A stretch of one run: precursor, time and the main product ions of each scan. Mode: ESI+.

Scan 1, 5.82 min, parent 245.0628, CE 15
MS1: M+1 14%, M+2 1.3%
232.022 (795)
204.040 (816)
187.076 (832)
164.988 (659)
162.882 (659)
155.027 (772)
149.026 (726)
135.972 (885)
135.015 (999)
131.056 (885)
115.030 (835)
107.029 (749)
106.043 (697)
100.950 (908)

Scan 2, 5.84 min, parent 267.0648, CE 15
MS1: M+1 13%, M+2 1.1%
236.863 (421)
225.088 (396)
220.868 (487)
203.065 (380)
193.010 (371)
185.982 (347)
179.045 (413)
165.023 (371)
161.064 (626)
155.035 (438)
149.874 (438)
132.879 (351)
130.050 (999)
105.067 (380)

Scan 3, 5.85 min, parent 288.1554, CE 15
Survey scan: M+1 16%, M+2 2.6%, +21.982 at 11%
288.157 (999)
246.059 (436)
229.098 (691)
202.064 (414)
197.985 (446)
189.086 (436)
173.098 (340)
171.822 (340)
165.039 (457)
160.015 (436)
145.998 (330)
143.054 (510)
115.033 (425)
109.079 (691)

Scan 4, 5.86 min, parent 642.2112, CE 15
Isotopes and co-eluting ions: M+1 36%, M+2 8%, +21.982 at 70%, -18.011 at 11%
498.452 (153)
478.124 (162)
430.205 (194)
415.877 (165)
413.205 (405)
413.193 (198)
412.198 (999)
369.090 (173)
338.185 (373)
337.187 (281)
337.178 (827)
319.173 (253)
241.105 (220)
223.103 (153)

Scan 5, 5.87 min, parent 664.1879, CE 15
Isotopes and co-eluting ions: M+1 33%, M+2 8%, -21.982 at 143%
664.190 (220)
563.093 (184)
553.729 (243)
536.266 (233)
521.095 (252)
488.194 (999)
488.180 (299)
488.117 (243)
437.190 (341)
405.104 (366)
388.105 (211)
367.776 (184)
294.055 (476)
293.055 (195)

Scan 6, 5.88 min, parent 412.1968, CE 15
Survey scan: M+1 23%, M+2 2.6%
395.158 (716)
294.033 (656)
255.984 (984)
227.092 (969)
213.077 (775)
183.909 (731)
177.090 (805)
144.074 (879)
126.923 (999)
117.045 (731)
114.924 (821)
113.914 (865)
111.973 (939)
110.926 (686)

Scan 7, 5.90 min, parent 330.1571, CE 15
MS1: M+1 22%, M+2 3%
330.158 (710)
171.081 (57)
145.072 (44)
144.072 (126)
143.055 (44)
131.059 (40)
129.043 (66)
127.086 (150)
110.083 (112)
109.078 (999)
107.063 (42)
105.048 (53)

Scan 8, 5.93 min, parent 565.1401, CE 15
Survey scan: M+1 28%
391.202 (155)
390.197 (149)
390.189 (83)
389.189 (999)

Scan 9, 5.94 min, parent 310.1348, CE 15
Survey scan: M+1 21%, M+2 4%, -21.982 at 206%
227.858 (194)
226.866 (215)
209.852 (868)
167.090 (288)
156.064 (999)
149.082 (367)
143.070 (267)
129.056 (215)
125.046 (200)
121.967 (234)
121.052 (215)
117.058 (189)
108.035 (849)
107.075 (189)

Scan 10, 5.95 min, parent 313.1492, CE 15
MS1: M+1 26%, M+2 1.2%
239.060 (701)
199.055 (773)
197.046 (999)
195.993 (642)
183.073 (677)
167.033 (653)
165.052 (547)
157.991 (464)
156.160 (664)
156.065 (460)
150.082 (559)
122.018 (535)
121.061 (583)
109.052 (595)

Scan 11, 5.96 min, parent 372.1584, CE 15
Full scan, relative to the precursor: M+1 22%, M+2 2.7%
267.133 (158)
193.103 (389)
175.094 (339)
175.090 (162)
166.114 (119)
165.113 (187)
157.086 (114)
148.107 (236)
147.103 (999)
144.086 (176)
133.087 (135)
119.075 (538)
115.043 (152)
105.059 (368)

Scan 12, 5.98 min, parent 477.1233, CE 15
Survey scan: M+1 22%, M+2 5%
477.123 (999)
302.113 (166)
301.130 (36)
301.109 (713)
300.126 (177)

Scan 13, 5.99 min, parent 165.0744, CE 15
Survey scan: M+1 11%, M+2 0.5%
165.075 (999)
163.038 (113)
138.085 (130)
137.084 (488)
132.044 (98)
128.049 (78)
122.062 (877)
121.055 (232)
119.076 (126)
119.071 (336)
117.059 (106)
109.091 (281)
107.038 (602)
103.044 (107)

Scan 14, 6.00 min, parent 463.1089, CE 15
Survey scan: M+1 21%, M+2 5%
347.701 (235)
337.213 (448)
334.122 (226)
328.079 (239)
319.205 (370)
290.139 (230)
289.134 (252)
288.130 (773)
288.100 (265)
287.096 (999)
205.007 (235)
185.988 (252)
169.085 (238)
147.103 (465)

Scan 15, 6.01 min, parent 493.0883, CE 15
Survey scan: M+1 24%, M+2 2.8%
493.081 (203)
474.314 (73)
451.111 (81)
335.083 (71)
321.121 (119)
318.073 (131)
317.074 (999)
316.059 (205)
315.057 (93)
182.051 (77)
160.105 (75)
157.082 (92)
153.005 (100)
143.072 (75)

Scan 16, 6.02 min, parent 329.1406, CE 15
267.097 (666)
240.018 (555)
234.986 (634)
231.057 (619)
217.100 (856)
206.064 (555)
199.086 (507)
191.125 (666)
176.099 (634)
175.090 (999)
131.073 (698)
125.085 (507)
124.100 (650)
113.929 (521)

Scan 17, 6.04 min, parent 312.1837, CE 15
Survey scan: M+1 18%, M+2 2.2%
312.187 (543)
297.154 (490)
287.179 (444)
252.104 (481)
217.276 (481)
196.841 (518)
183.075 (490)
156.061 (999)
144.087 (762)
123.104 (648)
120.034 (462)
109.996 (546)
108.032 (648)
105.059 (675)

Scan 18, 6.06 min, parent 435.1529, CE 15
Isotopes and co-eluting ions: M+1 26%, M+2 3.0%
374.057 (511)
357.334 (591)
279.185 (489)
262.156 (999)
262.147 (444)
261.115 (716)
260.106 (454)
259.141 (466)
259.105 (591)
201.961 (602)
168.077 (568)
141.005 (489)
134.088 (420)
119.075 (522)

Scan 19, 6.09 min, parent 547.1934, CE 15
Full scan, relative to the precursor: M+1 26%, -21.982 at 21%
492.018 (634)
423.953 (473)
422.947 (526)
375.106 (762)
374.092 (569)
373.098 (733)
373.086 (508)
373.055 (865)
372.037 (511)
371.002 (719)
370.020 (526)
252.990 (612)
244.960 (580)
175.142 (999)

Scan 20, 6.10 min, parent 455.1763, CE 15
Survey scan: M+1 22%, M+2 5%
280.058 (65)
280.050 (96)
279.086 (45)
279.050 (999)

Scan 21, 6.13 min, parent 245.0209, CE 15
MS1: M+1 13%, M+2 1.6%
245.021 (999)
200.032 (223)
178.008 (270)
172.027 (212)
171.067 (206)
171.016 (200)
170.039 (235)
166.851 (388)
159.054 (240)
157.043 (259)
147.028 (217)
117.025 (623)
116.016 (206)
115.014 (370)

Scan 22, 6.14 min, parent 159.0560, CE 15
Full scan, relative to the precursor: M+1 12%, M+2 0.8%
131.036 (122)
130.025 (74)
129.021 (349)
128.013 (366)
127.005 (76)
119.041 (57)
118.031 (56)
118.027 (69)
117.025 (999)
116.019 (66)
116.015 (87)
115.010 (935)
107.011 (99)
105.030 (98)

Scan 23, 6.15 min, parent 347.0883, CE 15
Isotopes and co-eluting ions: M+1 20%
283.101 (574)
272.104 (561)
271.104 (999)
253.094 (797)
227.056 (512)
226.078 (564)
196.988 (684)
189.020 (851)
171.052 (573)
169.037 (500)
161.036 (786)
149.076 (777)
137.009 (506)
128.009 (604)

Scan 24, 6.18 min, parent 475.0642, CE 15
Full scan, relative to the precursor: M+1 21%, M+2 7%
475.064 (999)
346.069 (36)
314.114 (26)
298.088 (52)
256.056 (25)
254.050 (46)
253.046 (231)
174.972 (43)
169.057 (51)
151.054 (62)
144.047 (97)
130.036 (49)
123.071 (58)
121.981 (65)

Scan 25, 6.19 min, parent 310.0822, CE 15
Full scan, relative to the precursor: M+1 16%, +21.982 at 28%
310.081 (504)
253.047 (347)
217.958 (224)
210.793 (289)
176.053 (221)
157.024 (333)
156.018 (999)
156.013 (244)
153.999 (275)
149.040 (360)
144.048 (402)
128.022 (221)
128.015 (442)
108.013 (309)

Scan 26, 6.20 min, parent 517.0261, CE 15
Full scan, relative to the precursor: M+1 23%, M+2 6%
517.026 (941)
403.985 (97)
369.970 (136)
367.010 (169)
343.065 (110)
342.065 (197)
342.019 (97)
341.090 (145)
341.065 (999)
340.045 (99)
305.313 (97)
297.024 (367)
281.051 (136)
166.974 (276)

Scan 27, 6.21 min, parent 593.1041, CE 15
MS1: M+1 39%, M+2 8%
593.100 (303)
591.089 (76)
470.082 (338)
468.063 (126)
467.055 (93)
346.050 (67)
345.046 (507)
344.037 (999)
343.033 (778)
294.021 (47)
181.035 (62)

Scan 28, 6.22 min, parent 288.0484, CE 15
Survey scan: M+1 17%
288.049 (442)
209.011 (819)
203.104 (442)
202.999 (885)
198.928 (771)
156.037 (514)
143.018 (542)
133.054 (485)
128.015 (469)
123.035 (557)
117.026 (471)
115.010 (999)
105.030 (742)
103.015 (457)

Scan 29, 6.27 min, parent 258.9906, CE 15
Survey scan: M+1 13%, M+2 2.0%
258.990 (999)
219.013 (198)
173.030 (212)
173.025 (263)
165.024 (191)
163.010 (194)
160.956 (181)
155.024 (491)
153.010 (292)
145.044 (358)
131.034 (196)
130.994 (170)
117.024 (623)
115.009 (278)

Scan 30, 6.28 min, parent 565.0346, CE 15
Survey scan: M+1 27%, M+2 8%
565.034 (926)
391.086 (138)
390.075 (234)
389.072 (999)
388.058 (128)

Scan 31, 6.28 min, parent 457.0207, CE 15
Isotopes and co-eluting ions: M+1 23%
457.026 (139)
282.064 (239)
281.061 (999)
191.030 (44)
148.965 (44)
117.024 (44)

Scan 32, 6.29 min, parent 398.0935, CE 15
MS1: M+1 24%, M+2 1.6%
398.095 (774)
317.079 (363)
309.011 (388)
243.027 (429)
241.038 (347)
230.841 (636)
225.091 (413)
220.051 (495)
216.995 (396)
181.014 (743)
178.024 (999)
129.139 (495)
124.889 (644)
118.029 (339)

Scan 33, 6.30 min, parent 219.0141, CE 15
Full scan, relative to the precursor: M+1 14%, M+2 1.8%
173.028 (999)
163.012 (331)
158.011 (298)
155.024 (967)
154.015 (196)
153.010 (256)
145.044 (806)
130.997 (222)
129.018 (246)
128.013 (213)
127.003 (244)
117.024 (821)
115.009 (250)
107.007 (255)

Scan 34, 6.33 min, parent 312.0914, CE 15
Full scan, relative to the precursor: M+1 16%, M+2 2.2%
312.092 (999)
274.949 (107)
253.041 (185)
156.016 (340)
151.051 (192)
144.045 (383)
144.041 (140)
133.049 (146)
127.004 (110)
123.068 (211)
121.053 (139)
109.058 (287)
109.022 (132)
105.029 (236)

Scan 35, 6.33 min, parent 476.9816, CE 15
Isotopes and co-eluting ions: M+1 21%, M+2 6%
476.983 (84)
302.025 (239)
302.018 (58)
301.020 (999)

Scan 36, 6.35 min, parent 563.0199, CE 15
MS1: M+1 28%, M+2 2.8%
563.018 (598)
533.075 (211)
499.578 (216)
389.156 (242)
389.002 (528)
388.149 (999)
388.096 (211)
387.066 (218)
228.963 (283)
227.013 (520)
215.058 (252)
162.979 (196)
109.059 (232)
107.041 (232)

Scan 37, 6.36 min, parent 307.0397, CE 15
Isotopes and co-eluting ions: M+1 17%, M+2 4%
245.004 (429)
243.943 (392)
197.053 (291)
195.041 (321)
191.067 (350)
170.029 (339)
153.999 (412)
149.038 (645)
144.045 (999)
131.034 (576)
122.989 (291)
108.003 (368)
107.007 (416)
105.029 (659)

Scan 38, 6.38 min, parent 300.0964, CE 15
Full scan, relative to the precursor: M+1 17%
300.097 (999)
281.080 (172)
263.859 (189)
241.048 (177)
203.116 (185)
175.043 (179)
157.061 (836)
144.045 (352)
140.058 (196)
138.096 (192)
133.005 (624)
130.153 (179)
129.018 (179)
111.071 (260)

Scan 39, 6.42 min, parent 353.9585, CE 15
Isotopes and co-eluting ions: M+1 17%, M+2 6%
275.057 (547)
274.048 (558)
270.854 (460)
217.083 (557)
188.988 (903)
183.049 (557)
159.059 (451)
154.948 (451)
147.064 (999)
146.995 (469)
133.052 (822)
123.001 (628)
115.013 (813)
107.046 (681)

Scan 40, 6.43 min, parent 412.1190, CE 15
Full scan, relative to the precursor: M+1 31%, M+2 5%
371.977 (245)
370.976 (551)
339.138 (270)
241.104 (255)
240.002 (250)
239.095 (576)
237.060 (999)
220.044 (255)
216.951 (245)
191.079 (255)
145.050 (315)
135.069 (366)
131.039 (486)
119.042 (366)

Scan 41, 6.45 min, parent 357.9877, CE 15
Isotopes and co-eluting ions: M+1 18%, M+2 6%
330.009 (597)
315.028 (437)
313.935 (437)
251.016 (450)
251.009 (823)
235.086 (997)
218.080 (999)
208.049 (425)
185.949 (425)
165.015 (588)
147.062 (450)
129.024 (498)
118.971 (571)
105.032 (423)

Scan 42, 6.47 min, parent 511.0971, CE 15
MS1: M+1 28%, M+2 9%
511.097 (999)
376.112 (36)
201.091 (28)
187.081 (23)
161.075 (21)
159.059 (28)
148.044 (33)
145.050 (36)
144.050 (180)
131.039 (41)
130.040 (89)
119.044 (33)
117.028 (35)
105.033 (35)

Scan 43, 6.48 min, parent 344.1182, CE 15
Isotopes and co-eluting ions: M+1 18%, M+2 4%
344.116 (999)
238.921 (159)
228.969 (156)
183.069 (206)
178.905 (156)
178.014 (144)
157.046 (250)
153.017 (230)
144.049 (209)
141.077 (398)
138.016 (136)
134.995 (168)
123.073 (563)
105.029 (133)

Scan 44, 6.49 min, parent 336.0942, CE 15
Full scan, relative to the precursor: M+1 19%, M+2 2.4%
336.090 (587)
197.057 (500)
197.013 (814)
197.006 (526)
185.069 (779)
181.034 (470)
163.017 (999)
161.076 (809)
159.059 (569)
145.167 (490)
145.051 (802)
142.028 (519)
133.054 (649)
129.023 (589)

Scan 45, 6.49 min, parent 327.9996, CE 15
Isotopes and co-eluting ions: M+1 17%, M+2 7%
271.962 (151)
271.058 (110)
188.035 (97)
185.066 (105)
174.073 (115)
173.023 (107)
169.061 (168)
145.049 (172)
144.996 (188)
144.050 (999)
131.037 (185)
127.068 (569)
125.004 (317)
109.064 (273)

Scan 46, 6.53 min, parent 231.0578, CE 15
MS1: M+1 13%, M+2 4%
173.034 (503)
169.040 (275)
159.059 (218)
150.089 (285)
149.007 (210)
144.841 (352)
135.069 (999)
128.015 (460)
121.023 (210)
115.014 (246)
109.063 (377)
108.050 (440)
107.048 (784)
105.031 (301)

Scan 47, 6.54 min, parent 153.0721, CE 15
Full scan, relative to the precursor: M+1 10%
153.069 (238)
138.999 (555)
135.068 (301)
129.024 (619)
128.015 (264)
109.063 (270)
106.072 (999)
105.034 (714)

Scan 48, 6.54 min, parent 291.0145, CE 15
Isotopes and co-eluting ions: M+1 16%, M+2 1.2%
251.009 (999)
249.002 (550)
219.023 (565)
205.024 (637)
201.022 (856)
201.016 (578)
191.037 (695)
187.032 (652)
178.011 (536)
166.954 (521)
157.012 (695)
143.024 (796)
133.054 (594)
107.048 (569)

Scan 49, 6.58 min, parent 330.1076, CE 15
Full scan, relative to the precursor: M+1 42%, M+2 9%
290.001 (588)
229.082 (739)
213.088 (534)
192.986 (534)
186.918 (657)
186.030 (588)
182.047 (725)
163.060 (602)
153.022 (520)
145.054 (739)
128.020 (999)
121.061 (780)
119.045 (561)
107.050 (588)

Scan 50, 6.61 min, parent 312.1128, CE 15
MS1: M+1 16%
312.113 (999)
255.074 (155)
253.059 (171)
232.052 (186)
186.931 (144)
172.999 (175)
156.024 (537)
151.062 (161)
144.054 (439)
126.930 (236)
109.065 (146)
108.007 (136)
105.036 (186)
104.996 (146)

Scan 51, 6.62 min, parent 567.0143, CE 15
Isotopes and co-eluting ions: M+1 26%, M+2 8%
567.014 (664)
393.127 (50)
393.052 (43)
392.049 (104)
392.040 (72)
391.042 (999)
360.955 (144)
356.148 (51)
355.147 (61)
230.047 (64)
229.045 (326)
198.956 (53)
184.981 (349)

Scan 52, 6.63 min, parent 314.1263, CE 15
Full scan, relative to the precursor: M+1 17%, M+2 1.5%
314.128 (519)
255.075 (999)
200.989 (255)
200.978 (219)
160.034 (298)
159.065 (333)
156.999 (260)
147.070 (234)
145.051 (252)
144.053 (351)
143.002 (298)
134.134 (510)
117.029 (246)
115.016 (658)

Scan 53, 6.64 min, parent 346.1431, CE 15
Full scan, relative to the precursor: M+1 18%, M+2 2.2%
287.099 (418)
263.007 (418)
247.976 (398)
240.072 (469)
198.001 (387)
196.999 (999)
184.013 (500)
176.011 (398)
175.210 (540)
165.020 (469)
135.038 (398)
131.043 (540)
128.020 (428)
126.967 (510)

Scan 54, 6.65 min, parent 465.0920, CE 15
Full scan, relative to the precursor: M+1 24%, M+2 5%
465.089 (120)
425.971 (89)
402.481 (153)
400.044 (83)
334.099 (80)
323.716 (83)
292.066 (94)
290.047 (198)
289.042 (999)
289.011 (100)
204.008 (89)
196.999 (128)
195.054 (95)
111.046 (80)

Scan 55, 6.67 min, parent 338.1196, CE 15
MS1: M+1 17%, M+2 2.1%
338.118 (999)
280.069 (101)
279.066 (521)
238.958 (42)
177.068 (111)
171.840 (38)
156.997 (41)
149.083 (286)
144.056 (156)
110.071 (39)
109.064 (54)
108.053 (39)
107.050 (97)
105.036 (53)

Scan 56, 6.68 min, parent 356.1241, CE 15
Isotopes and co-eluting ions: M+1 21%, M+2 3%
356.125 (999)
297.065 (74)
291.093 (56)
232.042 (103)
232.033 (65)
153.077 (190)
144.054 (173)
136.076 (80)
135.072 (296)
125.020 (58)
109.065 (65)
107.051 (118)
107.045 (53)
105.035 (61)

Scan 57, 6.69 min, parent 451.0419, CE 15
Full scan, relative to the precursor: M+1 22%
377.124 (434)
278.085 (323)
277.084 (998)
276.071 (492)
275.071 (781)
256.128 (344)
229.050 (999)
221.280 (391)
211.045 (546)
188.993 (310)
169.049 (485)
133.061 (317)
123.079 (485)
119.047 (519)

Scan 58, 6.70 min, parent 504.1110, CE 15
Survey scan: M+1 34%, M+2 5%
504.116 (128)
331.115 (43)
330.065 (113)
329.102 (108)
329.094 (72)
329.064 (999)
179.087 (41)
162.057 (56)

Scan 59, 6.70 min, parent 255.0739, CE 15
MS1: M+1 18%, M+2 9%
241.043 (610)
215.033 (489)
202.031 (564)
187.049 (496)
185.034 (488)
184.029 (511)
144.054 (610)
142.030 (473)
133.057 (599)
129.027 (469)
119.047 (818)
117.032 (999)
105.034 (938)
103.008 (526)

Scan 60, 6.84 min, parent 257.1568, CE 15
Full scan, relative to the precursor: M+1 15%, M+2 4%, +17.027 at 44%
243.090 (856)
240.767 (619)
237.218 (761)
217.107 (761)
185.135 (999)
177.094 (761)
175.007 (975)
164.116 (595)
162.056 (619)
149.099 (761)
143.087 (785)
118.071 (571)
117.072 (738)
109.103 (904)

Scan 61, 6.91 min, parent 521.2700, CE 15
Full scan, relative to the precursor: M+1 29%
521.273 (368)
359.191 (109)
347.220 (128)
347.208 (110)
346.243 (147)
345.795 (106)
345.425 (122)
345.240 (999)
345.164 (226)
337.995 (109)
330.886 (132)
328.230 (129)
196.173 (124)
187.157 (129)

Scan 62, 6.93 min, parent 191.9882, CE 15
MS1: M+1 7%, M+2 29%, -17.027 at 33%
187.018 (413)
178.076 (999)
167.993 (760)
166.073 (521)
152.057 (413)
151.049 (739)
150.067 (673)
148.066 (456)
139.069 (500)
136.046 (326)
135.048 (369)
130.066 (304)
107.051 (348)

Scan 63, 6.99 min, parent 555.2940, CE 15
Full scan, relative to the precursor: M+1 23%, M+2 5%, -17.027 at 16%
480.065 (578)
399.328 (645)
382.205 (613)
381.309 (677)
379.283 (999)
379.274 (842)
363.306 (565)
166.073 (618)
162.112 (632)
146.103 (659)
130.086 (551)
123.007 (551)
119.086 (901)
105.069 (685)

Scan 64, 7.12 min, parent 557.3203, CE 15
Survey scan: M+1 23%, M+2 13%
557.325 (999)
384.220 (95)
379.225 (95)
359.085 (174)
338.129 (99)
323.198 (150)
291.125 (106)
287.689 (129)
227.183 (167)
219.072 (99)
181.084 (143)
156.939 (98)
153.056 (160)
135.112 (95)

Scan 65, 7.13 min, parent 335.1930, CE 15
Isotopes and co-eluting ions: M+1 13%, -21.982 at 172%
299.235 (701)
297.178 (596)
253.190 (579)
241.198 (473)
235.148 (999)
229.150 (438)
225.148 (456)
221.127 (911)
193.026 (631)
185.044 (736)
161.099 (579)
160.126 (491)
145.036 (683)
107.086 (666)

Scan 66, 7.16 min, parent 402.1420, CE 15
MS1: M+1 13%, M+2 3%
396.152 (603)
395.146 (535)
333.104 (506)
320.086 (416)
245.089 (381)
230.119 (471)
229.119 (780)
217.090 (430)
199.079 (749)
197.061 (409)
161.136 (512)
161.131 (486)
157.031 (999)
117.072 (506)

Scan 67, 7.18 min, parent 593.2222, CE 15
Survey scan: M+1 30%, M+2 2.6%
540.591 (680)
518.203 (765)
449.683 (808)
437.228 (829)
435.190 (999)
419.241 (723)
341.175 (883)
329.924 (638)
281.172 (829)
217.032 (701)
199.998 (829)
174.015 (595)
158.992 (701)
127.957 (638)

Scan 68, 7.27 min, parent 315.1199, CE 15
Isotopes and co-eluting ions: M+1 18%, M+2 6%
277.026 (764)
270.067 (725)
263.103 (548)
235.129 (685)
227.117 (548)
226.157 (548)
215.106 (764)
215.044 (925)
187.106 (588)
159.115 (544)
156.092 (862)
148.118 (764)
128.060 (999)
110.103 (509)

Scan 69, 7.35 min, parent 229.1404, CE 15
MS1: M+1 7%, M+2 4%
225.860 (384)
203.775 (435)
170.062 (768)
169.052 (999)
163.109 (730)
160.025 (461)
147.075 (461)
135.894 (577)
130.913 (371)
113.901 (359)
113.067 (525)
107.089 (474)
102.860 (499)
100.958 (666)

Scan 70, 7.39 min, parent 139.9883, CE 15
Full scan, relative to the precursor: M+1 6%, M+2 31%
124.077 (874)
112.887 (999)

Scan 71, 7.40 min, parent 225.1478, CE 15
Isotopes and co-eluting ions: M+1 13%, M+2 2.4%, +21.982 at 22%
225.148 (645)
210.132 (234)
195.102 (999)
184.101 (223)
177.088 (340)
174.085 (468)
164.016 (223)
157.098 (255)
151.090 (372)
150.065 (202)
136.090 (213)
129.067 (254)
128.980 (223)
107.049 (446)

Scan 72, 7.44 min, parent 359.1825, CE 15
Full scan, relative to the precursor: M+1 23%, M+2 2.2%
301.142 (999)
287.200 (805)
277.054 (313)
229.123 (388)
203.032 (358)
191.036 (283)
190.038 (373)
182.108 (447)
178.031 (552)
171.081 (339)
169.083 (701)
141.068 (386)
133.020 (313)
121.026 (745)

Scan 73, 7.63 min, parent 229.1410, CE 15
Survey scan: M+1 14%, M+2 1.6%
229.143 (956)
214.064 (739)
204.082 (304)
188.117 (999)
170.100 (434)
135.090 (695)
133.088 (717)
124.842 (543)
109.004 (304)

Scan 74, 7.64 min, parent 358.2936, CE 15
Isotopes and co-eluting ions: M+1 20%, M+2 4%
334.216 (344)
327.114 (442)
326.163 (311)
278.825 (393)
227.141 (672)
214.914 (999)
201.073 (344)
186.120 (325)
169.098 (842)
146.075 (508)
145.076 (321)
141.072 (311)
134.938 (344)
126.014 (309)

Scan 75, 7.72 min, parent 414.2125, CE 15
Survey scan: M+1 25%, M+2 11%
387.277 (615)
382.029 (846)
317.277 (730)
309.149 (922)
304.050 (615)
302.847 (615)
229.240 (769)
223.145 (884)
215.112 (653)
211.101 (846)
202.871 (999)
195.936 (960)
153.126 (846)
119.085 (846)

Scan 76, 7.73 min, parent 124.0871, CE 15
124.089 (999)

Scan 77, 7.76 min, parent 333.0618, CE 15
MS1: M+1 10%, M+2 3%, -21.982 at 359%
288.720 (649)
279.270 (649)
252.872 (575)
246.175 (475)
234.882 (649)
230.923 (500)
199.018 (799)
183.036 (549)
159.112 (475)
152.189 (425)
145.941 (999)
142.904 (744)
135.115 (575)
105.071 (649)

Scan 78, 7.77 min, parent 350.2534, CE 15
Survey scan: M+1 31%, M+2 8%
308.832 (999)
307.068 (461)
294.905 (948)
290.111 (692)
271.992 (538)
271.135 (768)
270.297 (640)
189.164 (640)
184.120 (948)
171.121 (608)
155.151 (435)
150.128 (819)
133.047 (563)
115.053 (615)

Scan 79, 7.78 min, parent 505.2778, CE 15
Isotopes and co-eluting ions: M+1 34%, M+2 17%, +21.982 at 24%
490.281 (468)
487.294 (595)
464.148 (531)
452.315 (999)
426.134 (765)
419.183 (553)
345.724 (659)
341.319 (510)
328.713 (829)
327.194 (468)
270.049 (468)
260.316 (829)
224.027 (487)
136.861 (723)

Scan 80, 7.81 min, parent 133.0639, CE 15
117.959 (349)
116.899 (999)
104.093 (395)
103.865 (558)
101.997 (441)
100.956 (412)

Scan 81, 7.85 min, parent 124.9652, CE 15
124.560 (755)
124.088 (999)

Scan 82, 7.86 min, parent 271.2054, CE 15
191.967 (999)
189.110 (896)
130.077 (827)
126.874 (620)

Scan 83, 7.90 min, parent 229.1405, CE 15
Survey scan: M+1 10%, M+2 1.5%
229.141 (999)
188.105 (257)
175.148 (554)
146.095 (216)
141.079 (257)
132.078 (257)

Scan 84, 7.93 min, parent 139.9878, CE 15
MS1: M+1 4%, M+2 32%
123.056 (999)

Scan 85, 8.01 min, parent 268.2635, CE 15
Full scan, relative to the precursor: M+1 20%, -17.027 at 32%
228.228 (575)
223.029 (400)
219.010 (450)
179.007 (999)
178.075 (699)
172.085 (400)
151.075 (799)

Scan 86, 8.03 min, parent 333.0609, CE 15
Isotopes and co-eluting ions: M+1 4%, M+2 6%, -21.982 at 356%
314.324 (999)
302.162 (745)
276.341 (981)
266.712 (599)
257.291 (654)
246.999 (636)
234.956 (726)
227.955 (545)
214.010 (781)
150.835 (799)
145.029 (509)
144.027 (690)
119.083 (872)
114.939 (545)

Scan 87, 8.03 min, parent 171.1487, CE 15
159.108 (903)
143.071 (935)
130.159 (742)
130.063 (999)
130.032 (570)
118.067 (742)

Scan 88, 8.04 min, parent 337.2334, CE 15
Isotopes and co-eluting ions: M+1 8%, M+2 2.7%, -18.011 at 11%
299.167 (485)
299.156 (514)
281.088 (599)
221.121 (685)
171.081 (999)
141.068 (856)
132.849 (650)

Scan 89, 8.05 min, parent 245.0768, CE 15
231.094 (538)
175.214 (615)
165.069 (999)
147.983 (882)

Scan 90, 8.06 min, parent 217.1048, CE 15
205.122 (999)
187.082 (999)
141.015 (856)

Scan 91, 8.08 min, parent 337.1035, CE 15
323.808 (649)
314.132 (982)
311.671 (599)
310.054 (616)
296.295 (782)
280.909 (649)
239.061 (716)
229.097 (666)
207.838 (799)
195.809 (716)
152.152 (949)
144.912 (999)
139.893 (699)
117.010 (733)

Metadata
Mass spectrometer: Waters SYNAPT G2-S
